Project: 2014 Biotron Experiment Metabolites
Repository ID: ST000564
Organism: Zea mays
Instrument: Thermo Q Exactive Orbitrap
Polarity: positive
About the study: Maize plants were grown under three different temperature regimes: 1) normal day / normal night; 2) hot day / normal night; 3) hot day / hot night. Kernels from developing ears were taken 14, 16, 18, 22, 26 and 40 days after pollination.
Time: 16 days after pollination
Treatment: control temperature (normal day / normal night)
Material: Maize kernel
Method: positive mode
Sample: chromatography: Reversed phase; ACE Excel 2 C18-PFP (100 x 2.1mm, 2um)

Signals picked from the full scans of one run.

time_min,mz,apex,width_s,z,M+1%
1.02,443.049,3.2e5,10,-,-
1.02,220.539,2.8e5,8,-,-
1.02,141.014,2.6e5,13,-,-
1.02,209.050,2.1e5,7,-,-
1.02,502.153,1.7e5,3,-,-
1.02,203.224,1.7e5,6,-,-
1.02,364.094,1.6e5,10,-,-
1.02,208.030,1.2e5,9,-,-
1.02,213.549,1.0e5,7,-,-
1.02,189.014,7.2e4,6,-,-
1.02,433.093,6.9e4,5,-,-
1.02,170.997,6.7e4,10,-,-
1.02,181.050,6.6e4,6,-,-
1.02,360.331,5.2e4,6,-,-
1.03,219.539,6.2e5,8,2,22
1.03,427.076,5.2e5,10,1,16
1.03,172.992,2.9e5,15,-,-
1.03,168.013,2.5e5,12,-,-
1.03,104.035,1.6e5,103,-,-
1.03,407.048,1.4e5,8,-,-
1.03,407.095,1.1e5,14,-,-
1.03,170.009,9.8e4,13,-,-
1.03,157.122,9.0e4,55,-,-
1.03,276.016,8.8e4,10,-,-
1.03,769.188,6.6e4,4,-,-
1.05,371.082,3.0e5,10,1,37
1.05,199.025,2.6e5,10,-,-
1.05,149.961,2.6e5,12,-,-
1.05,243.046,2.4e5,16,-,-
1.05,202.041,1.6e5,7,-,-
1.05,369.083,1.1e5,3,-,-
1.05,422.036,1.1e5,20,-,-
1.05,167.972,1.0e5,6,-,-
1.05,196.009,9.5e4,11,-,-
1.05,123.594,8.4e4,5,-,-
1.05,388.092,7.7e4,6,-,-
1.05,177.957,7.3e4,5,-,-
1.05,249.109,7.2e4,10,-,-
1.05,139.112,6.7e4,10,-,-
1.06,712.198,1.6e5,3,-,-
1.06,125.096,1.0e5,80,-,-
1.07,144.998,2.8e5,13,-,-
1.07,141.091,1.3e5,92,-,-
1.07,857.208,1.2e5,3,-,-
1.07,86.026,1.1e5,3,-,-
1.07,111.081,9.3e4,44,-,-
1.07,155.070,6.9e4,39,-,-
1.07,176.112,6.5e4,5,-,-
1.08,104.081,2.6e5,7,-,-
1.08,521.110,1.9e5,8,-,-
1.08,533.068,1.6e5,6,-,-
1.08,211.020,9.7e4,6,-,-
1.08,128.035,9.4e4,21,-,-
1.08,353.038,9.0e4,8,-,-
1.08,324.014,7.7e4,6,-,-
1.08,359.057,7.1e4,4,-,-
1.08,125.035,6.5e4,35,-,-
1.08,113.096,6.0e4,39,-,-
1.09,515.094,6.6e5,8,-,-
1.09,531.064,4.9e5,8,-,-
1.09,339.050,2.0e5,7,-,-
1.09,521.063,1.6e5,8,-,-
1.09,368.004,1.4e5,6,-,-
1.09,242.998,1.2e5,7,-,-
1.09,127.112,8.5e4,8,-,-
1.09,125.071,6.8e4,70,-,-
1.10,499.115,1.2e5,6,-,-
1.10,359.009,1.2e5,6,-,-
1.10,115.015,9.5e4,16,-,-
1.10,250.061,8.0e4,4,-,-
1.11,172.985,2.3e5,8,-,-
1.11,260.046,1.9e5,8,-,-
1.11,104.137,1.9e5,3,-,-
1.11,256.977,1.4e5,10,-,-
1.11,119.061,8.4e4,183,-,-
1.13,287.054,2.8e5,6,-,-
1.13,114.008,2.3e5,15,-,-
1.13,152.056,1.3e5,9,-,-
1.13,530.059,1.2e5,5,-,-
1.13,178.032,1.0e5,10,-,-
1.13,532.069,1.0e5,7,-,-
1.13,246.182,1.0e5,11,-,-
1.13,138.013,8.0e4,8,-,-
1.13,391.284,7.3e4,16,-,-
1.13,139.052,6.8e4,9,-,-
1.13,344.993,6.7e4,4,-,-
1.13,126.078,5.4e4,6,-,-
1.14,321.962,6.0e5,8,-,-
1.14,312.966,4.5e5,7,1,18
1.14,158.165,3.5e5,17,-,-
1.14,100.040,3.1e5,123,-,-
1.14,177.024,3.1e5,9,-,-
1.14,118.051,3.0e5,10,-,-
1.14,197.048,2.3e5,12,-,-
1.14,111.056,1.5e5,75,-,-
1.14,155.999,1.5e5,7,-,-
1.14,277.972,1.5e5,8,-,-
1.14,332.973,1.4e5,7,-,-
1.14,236.992,1.3e5,13,-,-
1.14,516.094,1.3e5,8,-,-
